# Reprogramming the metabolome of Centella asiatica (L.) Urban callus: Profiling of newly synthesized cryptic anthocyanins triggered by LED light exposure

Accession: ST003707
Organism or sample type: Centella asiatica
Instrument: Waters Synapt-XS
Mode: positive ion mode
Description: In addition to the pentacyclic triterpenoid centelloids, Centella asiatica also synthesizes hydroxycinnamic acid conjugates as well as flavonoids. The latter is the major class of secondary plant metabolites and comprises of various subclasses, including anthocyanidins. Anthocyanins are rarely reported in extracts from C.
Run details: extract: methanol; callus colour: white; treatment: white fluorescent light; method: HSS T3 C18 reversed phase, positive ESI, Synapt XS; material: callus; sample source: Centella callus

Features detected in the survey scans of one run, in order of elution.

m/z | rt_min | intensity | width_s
642.158 | 2.53 | 3.4e2 | 9
362.136 | 2.53 | 2.6e2 | 1
475.214 | 2.54 | 6.2e2 | 4
462.133 | 2.54 | 4.3e2 | 7
481.148 | 2.54 | 3.7e2 | 3
304.176 | 2.54 | 3.4e2 | 5
426.225 | 2.54 | 2.8e2 | 5
588.264 | 2.54 | 2.8e2 | 3
936.246 | 2.54 | 3.4e2 | 3
491.187 | 2.54 | 2.5e2 | 8
545.232 | 2.54 | 2.5e2 | 2
559.196 | 2.55 | 5.3e2 | 4
334.091 | 2.55 | 4.4e2 | 2
268.153 | 2.55 | 4.0e2 | 4
209.109 | 2.55 | 4.3e2 | 7
928.292 | 2.55 | 2.8e2 | 16
936.268 | 2.56 | 4.2e2 | 3
589.249 | 2.56 | 3.1e2 | 5
314.095 | 2.56 | 2.8e2 | 3
389.066 | 2.56 | 3.1e2 | 5
229.126 | 2.56 | 2.4e2 | 6
334.086 | 2.57 | 4.0e2 | 3
278.116 | 2.57 | 3.8e2 | 19
268.148 | 2.57 | 4.3e2 | 3
357.183 | 2.57 | 3.6e2 | 2
384.138 | 2.57 | 2.7e2 | 2
215.119 | 2.58 | 7.2e2 | 14
936.299 | 2.58 | 3.6e2 | 5
339.094 | 2.60 | 4.0e2 | 1
363.145 | 2.60 | 3.1e2 | 3
907.341 | 2.61 | 2.6e2 | 2
208.073 | 2.61 | 2.9e2 | 2
504.240 | 2.61 | 3.4e2 | 3
340.181 | 2.61 | 3.3e2 | 6
224.141 | 2.61 | 2.4e2 | 1
312.192 | 2.62 | 3.0e2 | 1
181.101 | 2.62 | 3.9e2 | 5
400.209 | 2.62 | 2.5e2 | 3
379.110 | 2.62 | 2.4e2 | 3
357.186 | 2.63 | 6.8e2 | 7
504.245 | 2.63 | 4.7e2 | 3
335.088 | 2.63 | 3.3e2 | 1
589.241 | 2.63 | 2.8e2 | 2
242.202 | 2.64 | 6.1e2 | 4
250.083 | 2.64 | 6.0e2 | 20
340.158 | 2.64 | 3.9e2 | 3
199.111 | 2.64 | 3.1e2 | 6
203.155 | 2.64 | 2.8e2 | 12
268.102 | 2.64 | 2.6e2 | 3
907.302 | 2.64 | 4.0e2 | 4
927.265 | 2.64 | 3.9e2 | 7
127.048 | 2.64 | 3.8e2 | 7
285.121 | 2.64 | 2.8e2 | 6
304.171 | 2.64 | 2.4e2 | 3
322.148 | 2.65 | 4.2e2 | 7
159.041 | 2.65 | 2.8e2 | 17
314.105 | 2.65 | 2.8e2 | 1
233.073 | 2.65 | 2.4e2 | 16
208.070 | 2.65 | 2.8e2 | 3
525.187 | 2.66 | 7.7e2 | 5
559.203 | 2.66 | 2.7e2 | 2
379.115 | 2.66 | 2.3e2 | 8
611.225 | 2.66 | 6.4e2 | 6
587.249 | 2.66 | 4.5e2 | 12
363.143 | 2.66 | 2.7e2 | 3
927.288 | 2.67 | 4.8e2 | 3
462.131 | 2.67 | 4.2e2 | 4
642.169 | 2.67 | 2.7e2 | 4
453.168 | 2.67 | 2.6e2 | 5
642.157 | 2.67 | 2.6e2 | 11
189.053 | 2.67 | 2.4e2 | 4
461.222 | 2.67 | 2.4e2 | 3
908.330 | 2.67 | 2.3e2 | 5
266.106 | 2.67 | 2.6e2 | 6
339.097 | 2.68 | 6.4e2 | 7
907.326 | 2.68 | 4.4e2 | 5
378.116 | 2.68 | 3.7e2 | 10
588.262 | 2.68 | 2.8e2 | 7
499.156 | 2.68 | 2.4e2 | 2
927.294 | 2.68 | 3.9e2 | 2
907.311 | 2.68 | 3.7e2 | 2
587.268 | 2.68 | 3.6e2 | 2
475.215 | 2.68 | 3.0e2 | 2
259.100 | 2.68 | 3.0e2 | 8
936.276 | 2.69 | 4.1e2 | 4
608.214 | 2.69 | 5.1e2 | 3
178.064 | 2.70 | 5.0e2 | 6
389.072 | 2.70 | 3.5e2 | 8
470.142 | 2.70 | 2.4e2 | 3
384.120 | 2.70 | 3.6e2 | 7
349.080 | 2.70 | 3.3e2 | 5
208.070 | 2.71 | 3.0e2 | 3
525.201 | 2.71 | 2.8e2 | 2
588.269 | 2.71 | 2.6e2 | 3
251.168 | 2.72 | 3.6e2 | 7
454.225 | 2.72 | 3.5e2 | 2
559.188 | 2.72 | 3.2e2 | 2
314.092 | 2.72 | 2.9e2 | 6
340.182 | 2.72 | 2.6e2 | 3
611.228 | 2.73 | 3.8e2 | 1
